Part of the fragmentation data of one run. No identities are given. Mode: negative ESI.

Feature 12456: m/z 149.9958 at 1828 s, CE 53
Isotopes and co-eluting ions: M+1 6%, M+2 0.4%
149.995 / 100
106.006 / 67
111.950 / 21
81.104 / 20

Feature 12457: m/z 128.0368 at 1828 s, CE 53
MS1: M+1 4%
128.037 / 100
91.742 / 8
90.135 / 8
75.352 / 7
89.079 / 7
69.769 / 6
88.501 / 6
75.223 / 6
50.162 / 5

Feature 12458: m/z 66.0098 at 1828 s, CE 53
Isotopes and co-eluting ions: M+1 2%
66.010 / 100
54.877 / 1
60.388 / 1
59.437 / 1

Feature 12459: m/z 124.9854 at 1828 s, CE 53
61.988 / 100
96.961 / 9
91.990 / 6
62.074 / 5
60.924 / 4

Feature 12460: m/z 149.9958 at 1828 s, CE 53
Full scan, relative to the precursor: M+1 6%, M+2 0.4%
91.993 / 100
108.022 / 99
92.929 / 57
91.988 / 49
72.076 / 42

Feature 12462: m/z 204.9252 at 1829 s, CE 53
61.988 / 100
90.665 / 11
131.919 / 10
124.034 / 10
73.858 / 10
98.151 / 10
108.439 / 10
203.417 / 10
79.254 / 9
83.381 / 9
112.671 / 9
73.862 / 9

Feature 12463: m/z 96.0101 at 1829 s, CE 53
68.014 / 100
50.003 / 66
96.010 / 40
70.989 / 16

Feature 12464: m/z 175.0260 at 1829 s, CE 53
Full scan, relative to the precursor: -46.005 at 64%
87.009 / 100
169.054 / 94
61.988 / 93
68.962 / 90

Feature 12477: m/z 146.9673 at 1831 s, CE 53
61.988 / 100

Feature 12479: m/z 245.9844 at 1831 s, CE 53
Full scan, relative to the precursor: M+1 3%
61.988 / 100

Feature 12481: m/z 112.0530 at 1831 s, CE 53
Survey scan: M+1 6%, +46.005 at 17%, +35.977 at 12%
112.053 / 100
102.433 / 21
90.689 / 21
70.535 / 20

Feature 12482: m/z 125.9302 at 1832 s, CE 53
91.992 / 100
65.998 / 66
125.931 / 64
73.942 / 49

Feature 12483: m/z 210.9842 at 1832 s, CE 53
91.990 / 100
187.102 / 38
52.453 / 36
146.527 / 36
91.379 / 34
59.401 / 34
50.771 / 31

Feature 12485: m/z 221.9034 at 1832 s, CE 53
99.927 / 100
188.719 / 90
121.247 / 76
82.774 / 74
100.639 / 73
86.564 / 71
76.119 / 66
60.282 / 63

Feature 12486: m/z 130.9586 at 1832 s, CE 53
91.990 / 100
121.273 / 84
86.941 / 81
76.354 / 72
53.517 / 72
87.054 / 70
62.297 / 64
50.429 / 62

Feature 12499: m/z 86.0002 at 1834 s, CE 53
86.000 / 100
59.697 / 5

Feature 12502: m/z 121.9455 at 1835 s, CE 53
61.988 / 100
89.974 / 5
63.993 / 3
91.994 / 3
58.945 / 3

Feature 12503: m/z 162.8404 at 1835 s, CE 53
61.988 / 100
162.841 / 12
91.989 / 5
159.025 / 4

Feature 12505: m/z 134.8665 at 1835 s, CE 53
92.026 / 100
134.867 / 62
65.015 / 49
66.010 / 17
81.089 / 12
99.927 / 12

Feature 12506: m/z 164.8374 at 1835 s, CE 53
91.991 / 100
61.988 / 90
164.837 / 73
112.024 / 61
69.958 / 53
73.049 / 51

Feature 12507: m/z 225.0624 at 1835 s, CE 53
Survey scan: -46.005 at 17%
139.367 / 100
193.640 / 91
96.326 / 89
54.660 / 88
52.391 / 78
59.087 / 71
50.683 / 71

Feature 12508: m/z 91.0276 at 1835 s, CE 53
62.947 / 100

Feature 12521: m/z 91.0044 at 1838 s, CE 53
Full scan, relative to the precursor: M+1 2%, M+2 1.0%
56.443 / 100
65.606 / 100
68.050 / 99
84.318 / 93
62.043 / 91
55.318 / 91
67.562 / 90
62.678 / 78
59.977 / 78
54.380 / 76

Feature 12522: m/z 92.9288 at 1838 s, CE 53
92.929 / 100
65.015 / 100
64.007 / 35
65.999 / 31

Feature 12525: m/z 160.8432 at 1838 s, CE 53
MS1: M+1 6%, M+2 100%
160.844 / 100
91.992 / 42
100.995 / 27
88.026 / 24

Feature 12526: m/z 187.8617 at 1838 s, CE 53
61.988 / 100
91.989 / 42
159.880 / 42
141.870 / 41
91.994 / 22
144.141 / 20

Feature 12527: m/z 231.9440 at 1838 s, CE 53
61.988 / 100
91.992 / 25
99.927 / 19
162.935 / 10
129.143 / 10
150.886 / 9

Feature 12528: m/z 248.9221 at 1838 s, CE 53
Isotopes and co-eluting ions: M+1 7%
99.927 / 100
84.232 / 34
88.177 / 33
83.253 / 32
52.229 / 31
80.405 / 30
169.462 / 30
168.837 / 30
61.303 / 29
115.241 / 29
146.180 / 29
60.468 / 27
52.888 / 25

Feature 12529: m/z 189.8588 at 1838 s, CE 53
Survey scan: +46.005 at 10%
61.988 / 100
91.993 / 47
143.867 / 45
91.987 / 28
122.964 / 21
161.877 / 21
56.926 / 18

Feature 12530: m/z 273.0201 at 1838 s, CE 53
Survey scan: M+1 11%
68.996 / 100
91.994 / 56
91.989 / 47
57.953 / 39

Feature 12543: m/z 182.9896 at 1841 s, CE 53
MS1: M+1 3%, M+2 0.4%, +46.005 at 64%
68.996 / 100
112.987 / 26

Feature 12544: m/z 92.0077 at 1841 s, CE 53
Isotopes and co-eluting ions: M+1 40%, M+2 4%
78.675 / 100
59.146 / 97
58.758 / 88
61.824 / 77

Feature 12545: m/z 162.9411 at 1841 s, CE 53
61.988 / 100
123.915 / 4
82.964 / 4
126.881 / 4
76.891 / 4
122.921 / 4
61.003 / 4

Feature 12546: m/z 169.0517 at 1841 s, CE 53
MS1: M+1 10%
83.015 / 100
169.053 / 78
86.714 / 57
128.943 / 54
73.114 / 50
65.719 / 50
51.139 / 47
72.753 / 45

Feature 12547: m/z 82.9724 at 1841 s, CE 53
67.214 / 100
55.168 / 91

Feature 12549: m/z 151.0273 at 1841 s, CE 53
151.028 / 100
108.022 / 63
91.991 / 62
116.951 / 35
83.982 / 31
77.955 / 30

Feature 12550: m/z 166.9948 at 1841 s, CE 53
68.996 / 100
101.475 / 29
57.831 / 24
64.648 / 23

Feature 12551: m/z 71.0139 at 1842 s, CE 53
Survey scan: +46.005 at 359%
71.014 / 100
53.003 / 17
67.490 / 16

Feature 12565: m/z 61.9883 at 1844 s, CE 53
61.988 / 100

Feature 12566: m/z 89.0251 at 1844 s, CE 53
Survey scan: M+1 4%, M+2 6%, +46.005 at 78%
89.025 / 100
57.962 / 8
55.643 / 7
79.835 / 6
53.839 / 6
50.379 / 6
51.926 / 6
51.559 / 6
55.876 / 6
52.195 / 5

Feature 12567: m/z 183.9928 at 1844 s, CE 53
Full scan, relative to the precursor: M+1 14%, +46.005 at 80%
68.996 / 100
69.999 / 48
113.991 / 18
112.987 / 7

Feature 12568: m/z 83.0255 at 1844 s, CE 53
83.026 / 100
51.292 / 9
74.049 / 9
59.929 / 9

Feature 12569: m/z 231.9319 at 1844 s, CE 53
61.988 / 100
99.927 / 26
150.016 / 14
127.828 / 11
158.885 / 11
128.869 / 11
91.990 / 11

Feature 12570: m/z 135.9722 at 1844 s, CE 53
61.988 / 100
135.972 / 18
84.732 / 8
133.050 / 7
68.578 / 6
60.606 / 6
57.787 / 6

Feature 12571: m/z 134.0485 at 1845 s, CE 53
134.049 / 100
91.992 / 46
107.038 / 36
92.026 / 25
50.933 / 21

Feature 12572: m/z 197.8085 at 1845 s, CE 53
91.994 / 100
91.988 / 76
61.988 / 67
162.841 / 61
158.856 / 51
58.907 / 45
128.986 / 42
53.051 / 39

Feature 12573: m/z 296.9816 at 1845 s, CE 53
68.996 / 100
91.989 / 66
91.994 / 63
119.052 / 56
183.014 / 39
198.205 / 35
239.965 / 33
68.993 / 32
60.076 / 28

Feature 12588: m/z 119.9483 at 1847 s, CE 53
61.988 / 100

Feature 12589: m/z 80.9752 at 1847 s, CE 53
62.947 / 100
63.531 / 97

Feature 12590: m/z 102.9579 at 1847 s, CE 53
61.988 / 100
91.992 / 69
90.849 / 43
60.729 / 40
54.448 / 40
72.657 / 37
59.018 / 37

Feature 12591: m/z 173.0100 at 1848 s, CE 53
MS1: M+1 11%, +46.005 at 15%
91.991 / 100
154.948 / 64
56.776 / 37
87.767 / 36
77.298 / 35
78.496 / 33
60.495 / 30

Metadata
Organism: Mus musculus
Mass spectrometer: Thermo Q Exactive Orbitrap
Sample: time: 4 h after injection; material: duodenum intestinal content; treatment: vehicle (saline); treatment group: Vehicle; sample source: Intestinal content; chromatography: HILIC; Merck SeQuant ZIC-HILIC (150 x 2.1 mm, 5 µm)
Study: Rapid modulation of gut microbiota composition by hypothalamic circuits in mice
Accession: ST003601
